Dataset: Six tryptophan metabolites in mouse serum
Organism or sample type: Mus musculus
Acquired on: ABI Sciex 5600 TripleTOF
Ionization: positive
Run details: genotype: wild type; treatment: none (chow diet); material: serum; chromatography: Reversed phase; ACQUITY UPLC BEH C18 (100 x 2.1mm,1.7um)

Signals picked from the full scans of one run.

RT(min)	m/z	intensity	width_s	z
1.56	331.9553	2.6e2	13	-
1.56	233.9454	2.4e2	16	-
1.56	339.0885	2.3e2	21	-
1.56	59.0491	1.7e2	16	-
1.60	427.0147	5.9e2	36	-
1.60	323.9760	5.3e2	10	-
1.60	382.0181	4.9e2	28	1
1.60	321.9974	3.7e2	10	-
1.60	219.0182	3.5e2	13	-
1.60	185.9857	2.4e2	16	-
1.60	159.1176	2.3e2	13	-
1.60	113.0198	2.1e2	13	-
1.60	145.9644	1.8e2	16	-
1.60	157.9890	1.6e2	10	-
1.64	291.9885	7.5e2	13	-
1.64	180.9347	3.2e2	10	-
1.64	338.9840	3.0e2	10	-
1.64	190.9633	2.9e2	16	-
1.64	282.9297	2.5e2	10	-
1.64	161.9607	1.5e2	13	-
1.69	437.9705	1.3e3	16	1
1.69	336.9827	1.2e3	13	-
1.69	393.9826	4.2e2	13	-
1.69	175.0226	2.7e2	13	-
1.69	335.1262	2.2e2	18	-
1.69	111.0072	1.9e2	16	-
1.69	144.9574	1.8e2	10	-
1.73	404.1741	1.3e3	13	1
1.73	280.1391	1.1e3	16	-
1.73	262.1282	5.9e2	16	-
1.73	201.9546	3.2e2	18	-
1.73	129.0179	3.2e2	18	-
1.73	291.9502	3.1e2	13	-
1.77	319.9820	9.9e2	16	-
1.77	364.9807	4.9e2	10	-
1.77	136.0141	1.6e2	13	-
1.81	113.0339	2.2e3	10	-
1.81	130.0494	2.1e3	10	-
1.81	245.0762	1.3e3	8	-
1.81	312.1118	1.2e3	8	-
